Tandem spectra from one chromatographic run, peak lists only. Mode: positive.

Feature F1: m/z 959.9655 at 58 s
mz, Intensity
959.9645, 999
832.2368, 93
841.1587, 74

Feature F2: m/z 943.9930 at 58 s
mz, Intensity
943.9885, 999
561.8145, 120
860.9298, 104
764.8738, 55

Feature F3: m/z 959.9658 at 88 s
mz, Intensity
959.9694, 999
842.4048, 64
869.1182, 57

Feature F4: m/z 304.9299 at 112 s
mz, Intensity
263.9049, 999
227.8798, 301
237.8805, 224
245.8941, 168
260.9229, 158
281.9158, 122
247.8902, 110
286.2720, 106
246.8944, 102
251.9052, 98
284.9310, 95
254.9135, 94
248.9330, 93
229.8861, 92
264.9053, 89
286.9178, 89
228.9433, 88
234.9521, 86
242.9119, 85
255.8885, 81
272.2390, 77
150.0627, 74
230.9336, 73
271.9209, 73
256.8791, 70
282.8899, 70
226.9317, 69
278.9368, 67
300.9213, 67
279.9237, 66
194.9074, 65
258.9101, 65
249.9103, 62
219.1130, 60
262.8914, 59
224.9007, 55

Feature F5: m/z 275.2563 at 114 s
mz, Intensity
234.9536, 999
198.9301, 354
216.9426, 236
231.9334, 233
213.9250, 204
252.9626, 204
180.9477, 195
169.9307, 163
257.9684, 150
269.9248, 124
158.9281, 105
270.9185, 105
236.9418, 104
242.9195, 98
239.9368, 97
162.9338, 87
195.9033, 83
198.9619, 78
221.9305, 78
134.9403, 76
140.9366, 76
249.9060, 73
222.8907, 69
231.9109, 69
240.9326, 69
264.0721, 69
183.9146, 67
168.9246, 66
226.9188, 66
254.9277, 64
243.9157, 63
230.9293, 62
210.9550, 58
258.9243, 58
194.9088, 57
258.9665, 55

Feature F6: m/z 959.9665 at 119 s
mz, Intensity
959.9701, 999
816.6267, 87
850.3555, 72

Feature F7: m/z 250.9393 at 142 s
mz, Intensity
234.9505, 999
216.9388, 486
198.9317, 470
191.9417, 201
199.9291, 146
200.9455, 146
208.9521, 143
230.9272, 131
235.9462, 131
214.9158, 102
217.9454, 96
221.9308, 96
246.1477, 94
149.9045, 88
165.0890, 88
185.8957, 82
219.9428, 79
179.0581, 78
97.1031, 76
237.9644, 76
163.9600, 75
184.9681, 72
167.9111, 71
239.9328, 70
194.9079, 68
182.9379, 67
183.9264, 64
214.9482, 63
180.9139, 62
212.9167, 60
180.9486, 59
232.9290, 59
236.9351, 58
173.9243, 56
248.9437, 54
203.9359, 51

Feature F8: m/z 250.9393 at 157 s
mz, Intensity
234.9506, 999
198.9286, 353
230.9318, 282
216.9392, 210
200.9424, 127
208.9415, 127
191.9456, 118
217.9456, 102
219.9308, 102
212.9132, 92
184.9740, 78
235.9546, 78
213.9305, 77
164.9077, 76
193.9295, 76
171.9532, 72
239.9351, 72
163.9647, 65
206.9444, 65
172.9678, 60
214.9104, 58
154.9534, 57
167.9283, 56
180.9531, 56
210.9398, 56
194.9098, 55
234.7959, 54
248.9459, 54
162.9344, 52
177.9071, 52

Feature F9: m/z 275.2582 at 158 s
mz, Intensity
234.9513, 999
198.9297, 381
216.9416, 321
252.9611, 247
134.9409, 171
232.9267, 148
235.9482, 148
198.9536, 140
180.9499, 123
233.9155, 121
199.9277, 114
214.9110, 114
133.9137, 111
152.9551, 106
213.9235, 101
230.9306, 99
162.9366, 95
195.9090, 93
222.9443, 88
230.1879, 86
262.9294, 84
158.9297, 80
257.9723, 78
248.9354, 70
168.9227, 67
204.9158, 66
218.9338, 64
170.9590, 63
212.9238, 62
270.9727, 62
257.2420, 60
217.9422, 59
259.9691, 59
261.9114, 58
218.9682, 55
253.9592, 55

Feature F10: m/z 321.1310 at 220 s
mz, Intensity
321.1300, 999
276.9040, 169
290.8911, 160
212.9199, 95
213.8867, 92
281.8922, 91
184.9765, 90
270.9162, 87
286.9052, 86
206.9063, 84
299.8865, 84
184.9436, 83
203.9165, 83
222.0662, 80
301.8867, 79
261.9243, 78
278.9149, 78
292.8915, 78
232.9385, 76
266.8912, 76
300.9057, 72
291.8917, 70
295.1302, 66
235.8993, 63
308.9173, 63
252.9198, 62
260.8876, 62
200.9639, 54

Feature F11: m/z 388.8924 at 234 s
mz, Intensity
356.0859, 999
387.1267, 742
357.0885, 406
299.0742, 170
328.0768, 169
329.0806, 107
300.0801, 106
267.1072, 105
358.0871, 96
311.0797, 92
327.0718, 91
313.0553, 82
294.0892, 81
249.0389, 80
250.0452, 68
192.0810, 68
295.0979, 64
221.0428, 61
356.1472, 60
251.0535, 54
223.0529, 53
251.0296, 51
368.8904, 51
296.0996, 49
191.0697, 49
330.0780, 45
272.0538, 44
310.0707, 44
212.0220, 43
219.0702, 43
301.8971, 41
104.0533, 41
326.0568, 40
346.9071, 40
166.0291, 40
336.8751, 40

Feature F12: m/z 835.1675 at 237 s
mz, Intensity
449.0447, 999
451.0468, 820
450.0496, 418
452.0528, 125
431.0447, 117
835.1580, 113
418.0166, 112
453.0485, 101
192.0824, 67
590.7371, 64
419.9949, 63
421.0692, 59
517.2750, 59
391.0348, 57
831.4273, 56
349.1891, 55
593.3113, 53
272.1288, 53
312.0882, 53
421.0338, 53
792.6789, 53
451.1192, 52
617.7028, 49
227.0958, 47
203.1455, 46
633.3943, 42
743.6333, 41
433.0217, 40
454.0698, 40
432.0353, 37

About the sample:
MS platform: maXis
Preparation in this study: Tooth scrapings extracted with 2:1:1 methanol-acetonitrile-water, sonicated, dried, redissolved in 80% methanol; UPLC Kinetex C18, maXis Q-TOF, positive ESI, m/z 50-2000, data-dependent MS/MS.
This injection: clinical group: chronic periodontitis; time: month 3 (visit 3); method: C18 reversed-phase UPLC, maXis Q-TOF, positive ESI
Project: Periodontitis
Accession: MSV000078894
